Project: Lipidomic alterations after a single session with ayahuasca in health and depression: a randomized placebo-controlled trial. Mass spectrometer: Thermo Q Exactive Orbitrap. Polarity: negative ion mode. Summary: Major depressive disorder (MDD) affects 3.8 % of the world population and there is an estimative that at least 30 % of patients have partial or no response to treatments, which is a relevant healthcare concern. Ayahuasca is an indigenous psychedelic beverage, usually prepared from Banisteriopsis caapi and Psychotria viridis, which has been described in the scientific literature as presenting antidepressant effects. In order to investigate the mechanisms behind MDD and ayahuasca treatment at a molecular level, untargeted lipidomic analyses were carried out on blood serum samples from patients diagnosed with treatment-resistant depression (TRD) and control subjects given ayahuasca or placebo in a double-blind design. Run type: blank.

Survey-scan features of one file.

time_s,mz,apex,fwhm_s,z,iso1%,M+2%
325,253.1447,7.6e4,4,-,-,-
325,211.0976,7.5e4,8,-,-,-
325,229.0446,7.3e4,39,-,-,-
326,520.2809,3.0e5,7,-,-,-
326,100.9336,2.9e5,11,-,-,-
326,513.3022,2.9e5,7,-,-,-
326,591.2798,2.6e5,7,-,-,-
326,661.5256,2.1e5,3,-,-,-
326,282.9711,1.9e5,9,-,-,-
326,340.2031,1.9e5,9,-,-,-
326,116.9208,1.8e5,12,-,-,-
326,613.5408,1.5e5,4,-,-,-
326,616.3251,1.3e5,20,-,-,-
326,372.2750,1.1e5,5,-,-,-
326,173.0453,1.1e5,10,-,-,-
326,259.1189,1.1e5,10,-,-,-
326,483.3094,1.0e5,5,-,-,-
326,145.0869,8.8e4,80,-,-,-
326,287.0446,8.6e4,7,-,-,-
326,171.0663,8.2e4,28,-,-,-
326,428.9147,7.6e4,37,-,-,-
326,333.1555,6.7e4,12,-,-,-
327,280.9740,3.9e5,21,-,-,-
327,618.2987,3.5e5,7,1,46,-
327,389.4995,3.1e5,4,-,-,-
327,689.5579,3.0e5,4,-,-,-
327,471.2816,2.9e5,7,-,-,-
327,496.3129,2.5e5,7,1,28,-
327,389.0891,2.4e5,6,-,-,-
327,392.2653,2.4e5,8,-,-,-
327,592.2810,2.0e5,6,-,-,-
327,337.2360,1.9e5,87,-,-,-
327,265.1479,1.9e5,13,-,-,-
327,351.2207,1.9e5,22,-,-,-
327,585.5096,1.8e5,6,-,-,-
327,381.3374,1.3e5,9,-,-,-
327,593.2770,1.3e5,4,-,-,-
327,327.1804,1.3e5,8,-,-,-
327,131.0713,1.3e5,21,-,-,-
327,229.1078,1.0e5,9,-,-,-
327,194.9279,1.0e5,29,-,-,-
327,279.0389,1.0e5,4,-,-,-
327,329.1605,9.9e4,22,-,-,-
327,175.0975,8.8e4,25,-,-,-
327,301.1655,8.8e4,36,-,-,-
327,202.9967,8.4e4,4,-,-,-
327,403.1970,7.9e4,27,-,-,-
327,319.0336,7.9e4,10,-,-,-
327,194.9061,7.2e4,7,-,-,-
328,217.0133,3.3e5,13,-,-,-
328,437.2759,1.8e5,9,-,-,-
328,470.2605,1.5e5,19,1,48,-
328,369.3009,1.3e5,25,-,-,-
328,257.2395,1.3e5,46,-,-,-
328,298.1560,1.1e5,12,-,-,-
328,246.9942,1.1e5,15,-,-,-
328,283.1915,9.5e4,26,-,-,-
328,413.2203,9.0e4,31,-,-,-
328,417.3222,8.8e4,17,-,-,-
328,285.2071,8.6e4,22,-,-,-
328,126.9871,7.6e4,10,-,-,-
328,229.1805,7.2e4,6,-,-,-
328,213.0256,1.8e5,7,-,-,-
328,267.2329,1.7e5,53,-,-,-
328,445.2576,1.5e5,9,-,-,-
328,389.0770,1.3e5,9,-,-,-
328,141.0920,1.1e5,38,-,-,-
328,381.0323,1.1e5,9,-,-,-
328,515.2990,1.0e5,6,-,-,-
328,149.0606,9.4e4,88,-,-,-
328,118.0411,9.3e4,77,-,-,-
328,490.8730,9.3e4,19,-,-,-
328,522.2395,9.3e4,9,-,-,-
328,274.9620,8.0e4,44,-,-,-
329,390.3143,3.6e5,5,-,-,-
329,207.0121,2.0e5,11,-,-,-
329,125.9000,1.5e5,7,-,-,-
329,339.2902,1.1e5,27,-,-,-
329,510.3286,1.1e5,7,-,-,-
329,113.0608,9.6e4,58,-,-,-
329,185.0278,6.9e4,7,-,-,-
330,221.0666,2.0e5,7,-,-,-
330,217.1081,1.2e5,23,-,-,-
330,275.0261,1.1e5,34,-,-,-
330,213.0154,1.0e5,12,-,-,-
330,294.1794,8.1e4,4,-,-,-
330,336.9518,8.1e4,4,-,-,-
330,327.2539,7.8e4,46,-,-,-
330,389.1819,7.3e4,19,-,-,-
330,435.8616,7.3e4,7,-,-,-
330,213.0768,7.0e4,11,-,-,-
331,270.2521,1.4e5,34,-,-,-
331,136.8630,1.2e5,10,-,-,-
331,271.1187,1.2e5,14,-,-,-
331,818.5858,1.2e5,14,-,-,-
331,211.9313,1.2e5,12,-,-,-
331,407.2650,1.0e5,52,-,-,-
331,318.0364,9.9e4,15,-,-,-
331,234.9285,7.8e4,15,-,-,-
331,149.0093,7.2e4,15,-,-,-
